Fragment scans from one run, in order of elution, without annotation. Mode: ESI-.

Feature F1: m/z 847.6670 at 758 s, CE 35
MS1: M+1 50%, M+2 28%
125.9660 13
160.1022 16
204.9438 15
220.8547 15
269.9891 19
331.0529 17
343.9210 17
374.6668 16
442.9762 21
627.5200 83
669.5660 100
741.5994 20
801.6614 84
832.8891 18

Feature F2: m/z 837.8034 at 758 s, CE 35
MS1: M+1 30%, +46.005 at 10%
151.0873 8
192.0296 9
267.2314 14
267.8924 10
281.2471 23
283.2233 10
394.9700 11
659.6856 10
699.5596 13
700.5554 18
701.5593 100
791.6095 48
837.8045 95

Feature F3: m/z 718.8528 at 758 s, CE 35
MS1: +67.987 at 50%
174.9563 100
187.2421 20
242.9433 32
310.9321 31
346.7912 21
362.0232 22
378.9201 28
672.3649 28

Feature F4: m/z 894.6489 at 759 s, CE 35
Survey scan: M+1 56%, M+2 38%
97.0674 51
104.0053 50
104.0298 54
166.9556 69
382.1963 100
588.5118 89
629.4001 100

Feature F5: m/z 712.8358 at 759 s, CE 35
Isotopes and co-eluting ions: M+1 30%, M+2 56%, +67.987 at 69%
93.0027 17
109.9066 16
174.9565 82
267.2839 19
279.9830 18
304.9147 100
431.1404 17
440.8896 30
477.7374 20
516.6509 17
601.3719 20
648.1766 19
687.7023 19

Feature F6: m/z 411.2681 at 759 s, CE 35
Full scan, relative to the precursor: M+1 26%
65.7678 14
75.0247 14
78.9184 33
88.6324 15
141.3663 16
144.3382 15
155.3538 14
173.4039 100

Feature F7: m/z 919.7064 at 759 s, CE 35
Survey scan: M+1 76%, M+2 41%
741.6044 25
742.6074 100
874.7033 49

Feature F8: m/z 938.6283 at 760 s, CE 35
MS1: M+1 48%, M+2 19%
117.9218 6
129.0323 7
139.9046 7
173.0779 6
189.9540 7
202.0821 7
238.7301 8
286.0145 7
367.9238 9
535.4384 8
760.5247 12
761.2422 11
876.5905 13
892.6228 100

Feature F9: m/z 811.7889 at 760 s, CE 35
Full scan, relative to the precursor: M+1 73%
91.9661 4
104.0467 5
119.9453 5
144.0822 6
144.8851 7
281.2472 20
283.2624 12
287.9906 7
492.3544 8
501.8586 9
811.7880 100

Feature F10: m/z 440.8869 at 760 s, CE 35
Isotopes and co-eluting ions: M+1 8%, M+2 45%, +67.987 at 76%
74.1032 6
80.0049 5
135.0674 5
146.9604 41
149.9382 5
154.1979 5
174.9551 95
267.3283 5
304.9124 100

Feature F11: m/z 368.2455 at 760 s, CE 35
100.9803 35
172.8623 34
199.0437 63
224.0760 98
293.6855 49
296.0970 59
324.0920 100
327.0854 38

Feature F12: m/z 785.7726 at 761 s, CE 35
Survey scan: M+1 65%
122.8516 7
138.0383 6
138.9140 6
241.2164 12
255.2317 27
269.2473 29
274.2051 7
281.2469 7
283.2630 8
321.7919 7
517.8072 9
549.5903 9
554.3395 8
785.7726 100

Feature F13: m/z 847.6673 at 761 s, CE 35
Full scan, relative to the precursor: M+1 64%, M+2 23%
106.9519 10
143.8565 12
156.1565 12
207.8894 15
465.0538 17
475.2963 16
567.8160 17
627.5186 64
669.5657 100
801.6629 96

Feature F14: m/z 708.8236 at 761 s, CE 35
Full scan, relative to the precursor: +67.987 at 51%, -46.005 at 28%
85.0674 33
164.9277 100
174.9562 58
197.8034 25
232.9140 32
242.9442 36
256.8672 30
626.9017 30

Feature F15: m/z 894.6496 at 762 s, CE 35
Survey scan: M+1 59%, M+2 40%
94.0664 42
103.8655 56
113.9449 53
115.9524 67
116.1233 45
119.8833 57
224.9324 95
319.2126 76
392.9025 80
587.9121 100
727.6401 88
875.8328 84

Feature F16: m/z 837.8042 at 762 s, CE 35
180.0833 7
267.2324 8
305.8969 9
399.1003 9
475.9133 9
607.5795 9
613.4594 8
613.7046 8
699.5572 15
700.5624 23
701.5604 100
741.0668 9
791.6091 35
837.8019 35

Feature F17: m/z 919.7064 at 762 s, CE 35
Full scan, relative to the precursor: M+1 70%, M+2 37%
741.6050 21
742.6077 100
874.7037 43

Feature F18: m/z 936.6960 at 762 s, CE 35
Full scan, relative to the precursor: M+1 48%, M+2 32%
179.0346 61
212.7699 76
245.8391 72
301.7269 93
336.9084 84
338.6880 83
423.0703 81
441.6632 80
480.5118 90
509.8333 80
528.2993 90
531.4090 95
547.4488 100
661.5241 100

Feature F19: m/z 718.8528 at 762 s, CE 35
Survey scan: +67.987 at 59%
106.9286 20
174.9563 100
232.1709 20
242.9431 34
310.9315 33
378.9188 52
499.9104 24
549.8245 23
597.8076 24
672.3610 36

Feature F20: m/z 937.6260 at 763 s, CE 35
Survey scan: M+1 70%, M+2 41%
161.9358 8
218.9211 8
281.0469 7
331.3028 8
392.8908 8
568.7534 9
760.5322 13
892.6221 100

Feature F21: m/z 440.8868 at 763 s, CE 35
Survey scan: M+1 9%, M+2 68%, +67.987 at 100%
72.0304 5
101.1010 5
105.9100 5
146.9605 33
160.9746 5
174.9552 100
201.8910 6
304.9127 68
328.7756 6
361.0154 5
373.1697 4
400.0718 5

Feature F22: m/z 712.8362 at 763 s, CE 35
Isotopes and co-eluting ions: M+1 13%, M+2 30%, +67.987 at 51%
94.0676 17
146.1152 18
174.9564 51
299.9933 15
304.9145 100
315.3656 15
413.9232 20
472.9524 18
513.7314 16

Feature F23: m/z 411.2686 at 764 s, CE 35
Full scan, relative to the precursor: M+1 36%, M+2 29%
74.0939 32
78.9184 100
153.1084 33
164.1832 32
231.2362 31

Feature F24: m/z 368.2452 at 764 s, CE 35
69.9833 26
93.0503 21
130.0127 26
138.0967 21
158.9804 22
212.9966 23
215.1793 23
224.0763 58
296.0970 67
300.0244 24
324.0919 100
324.6787 24

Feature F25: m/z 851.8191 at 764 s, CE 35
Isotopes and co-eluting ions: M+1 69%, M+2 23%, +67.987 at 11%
206.0391 4
227.2010 5
242.0049 4
255.2316 50
269.2483 4
281.2468 5
283.2629 15
298.2249 4
303.2083 4
333.3435 4
366.1696 4
411.0720 4
850.1769 5
851.8195 100

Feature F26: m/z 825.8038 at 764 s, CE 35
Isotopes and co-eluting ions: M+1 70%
101.0986 2
103.9622 2
122.1482 2
133.1157 2
219.8838 3
255.2316 46
283.2627 33
333.0259 6
350.7813 4
396.2271 4
730.3356 4
779.5405 5
825.8038 100

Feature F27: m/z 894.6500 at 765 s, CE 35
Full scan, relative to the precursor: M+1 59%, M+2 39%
98.9963 42
181.2269 70
280.9016 96
423.1220 78
648.7805 100
669.9850 81

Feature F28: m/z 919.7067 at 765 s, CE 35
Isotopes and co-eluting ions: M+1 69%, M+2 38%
741.6052 21
742.6075 100
874.7035 31

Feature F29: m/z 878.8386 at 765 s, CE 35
610.5096 5
628.5199 5
699.5576 23
700.5598 100
741.6049 11
742.6070 79
832.6566 100
878.8372 7

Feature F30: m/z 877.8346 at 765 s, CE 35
609.5074 6
627.5176 4
699.5576 100
741.6042 70
831.6538 74
877.8347 8

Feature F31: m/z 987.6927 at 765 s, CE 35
112.9849 5
687.4844 5
819.5818 4
941.7802 100

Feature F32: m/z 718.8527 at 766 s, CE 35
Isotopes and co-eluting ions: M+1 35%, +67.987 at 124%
105.9772 22
174.9562 100
199.7887 24
201.0529 24
219.2750 26
242.9429 53
310.9308 42
502.1323 26
540.2668 25
587.2950 29
672.3608 26
713.0464 26

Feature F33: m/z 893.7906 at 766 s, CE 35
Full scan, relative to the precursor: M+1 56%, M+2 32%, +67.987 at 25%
151.1067 16
172.2235 16
178.9210 16
193.1696 18
255.2316 80
283.2628 49
302.2178 18
311.1571 18
339.9168 19
392.1854 20
425.4363 18
450.0453 19
825.8038 100
893.7937 95

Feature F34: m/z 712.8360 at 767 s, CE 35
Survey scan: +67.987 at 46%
139.0520 17
174.9564 50
185.9517 19
208.8442 18
304.9144 100
379.4593 19
440.8894 35
559.0294 22
599.0956 21
625.1436 24
625.7809 20

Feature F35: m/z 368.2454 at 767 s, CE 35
81.9571 40
177.1302 42
196.7769 38
199.0444 40
224.0759 73
246.7293 36
277.7058 38
296.0969 84
324.0919 100

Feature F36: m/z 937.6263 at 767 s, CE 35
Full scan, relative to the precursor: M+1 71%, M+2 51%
96.9449 4
124.0050 4
124.9012 4
213.1706 6
321.0310 7
521.1363 7
645.5272 7
876.5828 8
892.6229 100

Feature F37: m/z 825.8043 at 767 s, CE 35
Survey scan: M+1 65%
227.2005 2
255.2313 32
283.2625 25
825.8029 100

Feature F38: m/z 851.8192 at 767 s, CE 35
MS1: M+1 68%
118.1228 5
121.9139 5
211.0131 6
252.1828 6
255.2314 100
256.2345 39
281.2469 46
282.2505 28
283.2626 18
332.1151 9
561.5190 7
567.8303 7

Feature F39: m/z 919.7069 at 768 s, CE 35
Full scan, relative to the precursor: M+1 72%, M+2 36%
741.6039 19
742.6066 100
874.7029 50

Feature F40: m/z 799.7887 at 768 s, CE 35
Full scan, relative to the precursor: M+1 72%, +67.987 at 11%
255.2314 34
283.2625 35
288.0712 4
337.8425 3
344.7934 3
394.7751 3
405.7243 3
418.1942 3
496.9351 3
530.2245 3
549.3636 3
582.2996 3
608.2907 3
799.7882 100

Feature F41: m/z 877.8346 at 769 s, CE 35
609.5081 5
627.5187 4
699.5582 100
741.6050 77
831.6546 72
877.8347 12

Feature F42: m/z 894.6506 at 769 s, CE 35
93.9622 12
108.0481 17
133.0077 17
186.2159 24
255.2321 56
270.0485 24
283.2625 39
536.1341 31
603.8845 25
826.8083 100

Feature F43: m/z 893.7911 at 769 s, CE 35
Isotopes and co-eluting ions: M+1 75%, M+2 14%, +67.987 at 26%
94.0265 6
113.1103 8
116.0327 7
255.2315 46
283.2628 47
306.0851 11
334.8284 11
344.2300 11
710.7192 13
825.8036 100
893.7919 76

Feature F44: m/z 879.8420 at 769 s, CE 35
699.5583 20
700.5611 27
701.5600 93
741.6054 10
742.6067 19
743.6072 81
833.6561 100
879.8418 13

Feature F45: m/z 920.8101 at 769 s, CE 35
741.6039 22
742.6067 100
874.7023 48

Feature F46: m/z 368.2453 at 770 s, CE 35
68.0538 21
199.0444 34
224.0762 46
225.2591 31
268.0652 24
296.0968 69
324.0917 100
330.8149 32

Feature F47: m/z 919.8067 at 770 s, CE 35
741.6038 100
873.7000 39

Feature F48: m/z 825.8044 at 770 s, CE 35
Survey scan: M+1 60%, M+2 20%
227.2005 2
255.2314 32
265.2524 1
281.2469 8
283.2627 28
825.8033 100

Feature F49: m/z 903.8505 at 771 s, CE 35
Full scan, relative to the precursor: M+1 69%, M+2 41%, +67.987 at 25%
93.9185 11
112.8473 13
125.1285 17
129.0856 15
131.0188 14
160.8217 18
281.2467 34
419.4507 20
466.5051 20
596.2109 21
606.0160 20
850.8834 21
883.1524 29
903.8483 100

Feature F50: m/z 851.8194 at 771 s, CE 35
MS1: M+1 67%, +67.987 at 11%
227.9579 2
253.2160 3
255.2313 26
281.2469 39
283.2625 8
851.8187 100

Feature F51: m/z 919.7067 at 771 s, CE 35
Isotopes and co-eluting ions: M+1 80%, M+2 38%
610.5108 4
741.6043 22
742.6068 100
852.8259 5
874.7034 47

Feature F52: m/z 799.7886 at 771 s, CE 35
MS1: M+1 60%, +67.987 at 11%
227.2002 6
255.2314 43
283.2626 20
799.7872 100

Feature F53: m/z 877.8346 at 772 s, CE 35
281.2471 6
609.5080 4
699.5582 100
741.6050 77
831.6546 76
877.8347 16

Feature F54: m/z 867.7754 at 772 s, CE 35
123.1419 11
151.0507 11
154.0210 11
177.8415 13
195.9124 13
200.9554 16
202.7643 13
253.8327 14
255.2315 71
283.2625 22
341.1080 16
799.7900 100
821.5834 44
867.7756 76

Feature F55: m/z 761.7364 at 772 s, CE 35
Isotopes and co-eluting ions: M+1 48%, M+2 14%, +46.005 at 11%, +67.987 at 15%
98.8726 4
117.1535 5
127.0246 5
171.1420 6
171.1633 7
209.1891 10
214.0253 7
255.2311 10
283.2625 100
349.4209 8
360.8598 8
485.7299 8

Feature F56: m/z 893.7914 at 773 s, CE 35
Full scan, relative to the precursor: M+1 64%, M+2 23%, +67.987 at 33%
134.1695 17
181.0473 18
255.2314 62
281.2479 49
283.2633 21
444.3559 23
462.3408 20
491.8467 25
825.8047 100
893.7927 83

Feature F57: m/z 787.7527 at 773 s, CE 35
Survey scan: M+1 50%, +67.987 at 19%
104.0300 7
113.8737 9
230.1649 14
281.2468 28
283.2628 100
289.6913 14
309.2782 21
512.8613 14

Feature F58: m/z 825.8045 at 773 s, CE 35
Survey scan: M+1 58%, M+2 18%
227.2002 2
237.2202 1
253.2161 1
255.2313 27
256.7886 1
281.2468 26
283.2626 21
492.3257 1
825.8034 100

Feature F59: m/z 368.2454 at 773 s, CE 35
168.9957 31
180.0810 27
199.0448 34
224.0753 30
268.0648 28
296.0969 39
324.0916 100

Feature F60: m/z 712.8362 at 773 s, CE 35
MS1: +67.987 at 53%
86.8823 16
118.8366 20
139.0776 17
174.9562 65
237.7693 21
304.9151 100
440.8890 25
536.6866 23
642.9200 19
684.1435 16
685.6483 19

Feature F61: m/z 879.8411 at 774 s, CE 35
611.5107 4
699.5571 18
700.5598 26
701.5592 100
741.6041 12
742.6075 17
743.6065 84
817.6215 5
833.6561 81
879.8403 9

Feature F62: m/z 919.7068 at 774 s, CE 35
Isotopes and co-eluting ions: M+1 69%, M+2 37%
741.6046 20
742.6072 100
874.7028 46

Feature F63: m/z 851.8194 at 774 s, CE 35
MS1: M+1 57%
100.0518 1
108.9237 2
131.0633 2
163.2072 2
198.2207 2
212.1795 2
252.7874 3
253.2152 12
255.2313 15
281.2468 31
283.2629 7
340.8392 3
371.9405 2
851.8188 100

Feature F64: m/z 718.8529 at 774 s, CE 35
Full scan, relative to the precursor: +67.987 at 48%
84.9307 24
101.8967 23
141.1318 20
169.8284 25
174.9563 100
239.8853 28
378.9175 46
450.7772 25
474.6754 26
480.8945 25
599.1796 24

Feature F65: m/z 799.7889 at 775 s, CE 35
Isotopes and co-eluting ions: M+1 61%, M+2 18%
227.2005 12
237.2210 4
255.2317 54
283.2628 23
799.7884 100

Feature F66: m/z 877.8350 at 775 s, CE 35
627.5184 5
699.5576 100
741.6044 78
831.6542 67
877.8344 8

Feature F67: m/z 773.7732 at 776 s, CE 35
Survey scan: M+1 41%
128.1271 3
136.8255 4
157.1675 4
255.2315 49
283.2627 13
299.3119 5
411.7941 6
455.9184 5
463.2874 8
478.0550 5
594.3827 7
595.3846 19
727.4817 16
773.7729 100

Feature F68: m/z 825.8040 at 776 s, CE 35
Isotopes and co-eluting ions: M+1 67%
119.9962 2
144.9299 2
197.8730 2
237.9697 2
240.1433 2
253.2154 5
255.2315 13
281.2469 35
283.2629 10
494.6028 3
570.7595 2
825.8036 100

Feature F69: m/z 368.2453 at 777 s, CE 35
73.1036 29
89.1244 30
111.0545 28
157.0622 33
183.0490 33
224.0764 81
244.1123 36
296.0969 68
324.0919 100

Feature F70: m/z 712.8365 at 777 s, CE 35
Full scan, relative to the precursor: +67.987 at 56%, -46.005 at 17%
100.1072 18
174.9564 81
304.9149 100
372.9017 23
596.7668 18
602.6918 20

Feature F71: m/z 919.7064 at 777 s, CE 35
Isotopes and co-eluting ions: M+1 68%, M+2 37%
741.6049 22
742.6074 100
874.7034 41

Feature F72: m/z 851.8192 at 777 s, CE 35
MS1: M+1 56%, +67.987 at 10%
95.9225 12
107.0118 15
219.2751 22
281.2469 100
288.8708 28
353.4223 27
601.0724 23
765.6224 25

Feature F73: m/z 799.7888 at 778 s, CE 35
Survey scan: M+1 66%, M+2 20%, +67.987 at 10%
152.0502 4
177.9335 4
182.1065 3
227.2006 9
255.2315 38
281.2472 7
283.2627 17
371.9232 3
402.7056 4
430.9198 3
520.5001 3
643.3474 4
743.9999 4
799.7878 100

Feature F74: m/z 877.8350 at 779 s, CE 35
609.5060 5
627.5180 5
699.5573 100
741.6041 80
831.6537 74

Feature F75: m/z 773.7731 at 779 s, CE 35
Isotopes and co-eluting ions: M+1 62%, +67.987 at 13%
227.2006 13
255.2314 40
283.2627 14
331.7458 6
380.2628 7
428.2198 7
462.2841 17
463.2874 19
474.8225 7
594.3793 10
595.3834 20
705.7326 6
727.4814 30
773.7726 100

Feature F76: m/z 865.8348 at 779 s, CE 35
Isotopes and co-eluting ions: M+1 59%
99.0719 4
142.0506 5
199.1614 7
255.2316 19
269.2471 21
283.2632 21
447.4153 7
544.8063 7
819.5823 63
856.0553 9
865.8347 100

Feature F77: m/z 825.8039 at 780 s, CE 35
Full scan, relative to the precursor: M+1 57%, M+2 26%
153.8138 7
160.0252 7
227.7519 8
253.2163 19
255.2315 17
281.2473 35
283.2631 14
296.0902 8
296.8109 7
313.6618 8
488.2847 7
688.7379 9
809.0992 7
825.8043 100

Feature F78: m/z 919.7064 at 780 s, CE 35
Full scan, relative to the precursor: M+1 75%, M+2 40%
610.5112 4
741.6045 23
742.6075 100
874.7033 38

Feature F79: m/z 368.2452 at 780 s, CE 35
128.0977 25
167.9226 29
183.0499 39
224.0756 40
273.2065 31
296.0968 54
324.0913 100
325.2968 31

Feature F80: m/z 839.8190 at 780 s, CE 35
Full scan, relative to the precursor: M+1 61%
102.8569 3
116.0468 3
118.1097 3
164.9215 4
173.9433 4
188.2337 5
231.7995 5
255.2317 22
269.2474 30
283.2624 17
441.8795 5
566.5067 5
717.2160 5
839.8190 100

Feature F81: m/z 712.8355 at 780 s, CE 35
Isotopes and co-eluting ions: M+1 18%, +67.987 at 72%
96.0867 13
174.9566 51
304.9146 100
348.8619 17
372.9025 23
440.8883 23
472.1840 16
486.2220 16
551.0444 14
672.7747 16

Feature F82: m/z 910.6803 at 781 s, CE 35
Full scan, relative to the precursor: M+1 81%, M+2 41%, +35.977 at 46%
104.0960 47
118.0096 51
120.8676 51
120.8812 58
137.9580 57
170.0890 61
192.7690 68
197.7757 81
206.1542 71
275.8610 76
323.1778 83
329.7609 95
469.1512 85
646.4407 100

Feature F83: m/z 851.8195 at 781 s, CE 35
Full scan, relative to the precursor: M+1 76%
99.0185 9
113.0036 9
125.1325 13
150.8247 14
217.9874 17
281.2466 33
413.7865 20
519.5544 21
562.6790 17
569.9393 18
851.8185 100

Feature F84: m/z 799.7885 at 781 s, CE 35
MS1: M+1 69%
104.1273 11
108.0862 11
109.1416 9
165.9695 11
201.9837 15
255.2318 29
281.2471 41
309.0505 15
332.1007 17
381.8965 14
390.7749 14
623.7196 17
721.7812 20
799.7896 100

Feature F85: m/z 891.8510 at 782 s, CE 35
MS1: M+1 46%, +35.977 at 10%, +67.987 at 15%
129.1532 8
146.0196 8
152.1692 8
167.8274 9
197.0464 9
211.1717 9
216.0673 10
295.2629 13
413.3522 12
474.1795 10
601.9468 13
713.5734 44
845.6677 12
891.8491 100

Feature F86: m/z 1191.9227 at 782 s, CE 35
109.8770 15
211.1329 18
362.8976 21
374.8030 22
530.8063 22
556.9969 21
580.4832 21
609.6923 21
648.8307 21
1013.8201 100
1055.8625 95

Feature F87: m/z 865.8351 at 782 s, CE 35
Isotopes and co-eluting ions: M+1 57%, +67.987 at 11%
255.2317 20
257.3043 5
269.2473 14
283.2633 8
295.2627 5
314.0289 4
373.6537 4
468.0291 4
589.6227 4
595.3787 5
679.3751 5
743.8263 5
819.5813 44
865.8342 100

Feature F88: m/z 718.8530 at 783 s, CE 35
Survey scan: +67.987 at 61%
107.1461 20
174.9564 100
231.2247 22
242.9429 47
270.2292 23
310.9320 23
378.9178 45
672.3621 29

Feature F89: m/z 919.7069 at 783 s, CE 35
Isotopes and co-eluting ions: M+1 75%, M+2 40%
741.6041 22
742.6070 100
874.7034 51

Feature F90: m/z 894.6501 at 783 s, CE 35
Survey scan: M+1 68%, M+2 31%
102.8903 45
117.9011 55
155.8808 71
177.0732 75
184.2063 70
331.9608 92
378.8423 100
556.4903 90

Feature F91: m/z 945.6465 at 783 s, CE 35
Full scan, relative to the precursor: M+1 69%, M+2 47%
112.9849 100
117.8556 49
127.1309 53
135.9931 54
236.8542 69
362.3342 77

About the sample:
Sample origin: Homo sapiens
Acquired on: Obitrap ID-X Tribrid
Run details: material: tibial bone; time: 872 days post-mortem; clinical group: deceased body donor; method: HILIC, negative ESI, metabolomics; decomposition stage: Skeletonised
Dataset: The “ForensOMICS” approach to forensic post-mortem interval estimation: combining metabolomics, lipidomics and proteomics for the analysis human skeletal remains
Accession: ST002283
